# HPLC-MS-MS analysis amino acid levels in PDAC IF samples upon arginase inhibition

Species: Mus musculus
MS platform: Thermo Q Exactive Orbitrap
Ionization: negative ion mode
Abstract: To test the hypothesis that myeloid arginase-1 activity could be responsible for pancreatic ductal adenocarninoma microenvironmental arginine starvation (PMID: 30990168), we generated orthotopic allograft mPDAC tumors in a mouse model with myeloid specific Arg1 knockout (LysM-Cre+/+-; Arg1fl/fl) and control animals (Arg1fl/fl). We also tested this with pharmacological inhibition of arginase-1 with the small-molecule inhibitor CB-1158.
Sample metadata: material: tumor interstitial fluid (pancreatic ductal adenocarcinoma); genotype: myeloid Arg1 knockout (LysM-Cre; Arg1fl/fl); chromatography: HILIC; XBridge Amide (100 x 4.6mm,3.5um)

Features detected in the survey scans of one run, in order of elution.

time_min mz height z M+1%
6.90 143.0061 5.8e4 - -
6.90 208.9065 5.7e4 - -
6.90 227.7123 4.8e4 - -
6.90 167.0351 4.0e4 - -
6.90 161.0821 3.7e4 - -
6.90 126.0560 3.3e4 - -
6.92 160.8420 3.1e5 - -
6.92 245.0069 2.6e5 - -
6.92 115.0037 2.6e5 - -
6.92 286.9251 2.6e5 - -
6.92 197.8079 2.2e5 - -
6.92 150.8867 2.1e5 - -
6.92 152.8838 2.0e5 - -
6.92 168.8578 1.9e5 - -
6.92 228.9815 1.5e5 - -
6.92 166.8606 1.5e5 - -
6.92 182.8345 1.3e5 - -
6.92 228.5984 1.3e5 - -
6.92 184.8318 1.2e5 - -
6.92 199.8050 1.1e5 - -
6.92 167.0213 9.9e4 - -
6.92 255.8220 9.7e4 - -
6.92 250.9481 8.5e4 - -
6.92 258.9917 7.9e4 - -
6.92 247.0041 7.3e4 - -
6.92 214.9965 6.4e4 - -
6.92 314.0648 6.0e4 - -
6.92 229.0875 5.5e4 - -
6.92 186.8290 3.9e4 - -
6.92 166.9839 3.9e4 - -
6.92 187.0612 3.7e4 - -
6.92 228.9001 3.6e4 - -
6.92 148.0284 2.7e4 - -
6.95 162.0231 5.3e5 - -
6.95 132.9465 4.2e5 - -
6.95 209.0302 3.3e5 - -
6.95 152.0023 2.9e5 - -
6.95 162.8426 2.5e5 - -
6.95 118.9695 2.4e5 - -
6.95 281.0542 2.4e5 - -
6.95 164.8398 1.8e5 - -
6.95 315.0413 1.6e5 - -
6.95 134.9436 1.5e5 - -
6.95 213.0170 1.5e5 - -
6.95 244.0225 1.4e5 - -
6.95 180.0337 1.1e5 - -
6.95 165.8374 1.1e5 - -
6.95 166.8353 9.7e4 - -
6.95 228.9841 9.5e4 - -
6.95 220.9710 9.4e4 - -
6.95 130.8894 9.4e4 - -
6.95 163.8403 8.7e4 - -
6.95 215.0147 8.1e4 - -
6.95 327.2330 6.0e4 - -
6.95 119.9470 5.9e4 - -
6.95 294.9933 5.4e4 - -
6.95 226.6358 5.2e4 - -
6.95 168.8323 4.2e4 - -
6.95 152.8720 3.7e4 - -
6.95 164.0189 3.0e4 - -
6.97 208.9348 7.2e5 - -
6.97 210.9317 3.0e5 - -
6.97 178.0511 1.8e5 - -
6.97 209.9342 9.6e4 - -
6.97 286.9120 5.9e4 - -
6.97 151.0070 5.6e4 - -
6.97 116.0176 3.1e4 - -
7.00 86.0251 1.1e5 - -
7.00 330.9190 6.5e4 - -
7.00 165.0558 2.7e4 - -
7.02 162.8392 3.0e5 - -
7.02 126.9981 5.3e4 - -
7.02 245.1141 2.2e4 - -
7.04 148.0074 5.1e5 1 5
7.04 160.0074 2.9e5 - -
7.04 194.0493 1.8e5 - -
7.04 70.0299 7.3e4 - -
7.07 172.0616 1.2e5 - -
7.07 462.9897 2.7e4 - -
7.07 120.0125 2.7e4 - -
7.07 354.9857 2.5e4 - -
7.07 127.0170 2.4e4 - -
7.07 262.0598 2.3e4 - -
7.09 195.9761 2.3e5 - -
7.09 123.9493 1.1e5 - -
7.09 125.9464 9.9e4 - -
7.09 106.9227 5.5e4 - -
7.09 108.9197 4.6e4 - -
7.09 248.9792 4.1e4 - -
7.09 127.9435 3.3e4 - -
7.09 91.9668 3.0e4 - -
7.09 100.0404 2.6e4 - -
7.12 72.9432 7.0e5 - -
7.12 140.9759 4.4e5 - -
7.12 142.9730 4.2e5 - -
7.12 87.9729 3.0e5 - -
7.12 89.9697 2.0e5 - -
7.12 193.9790 1.9e5 - -
7.12 144.9699 1.2e5 - -
7.12 74.9403 1.1e5 - -
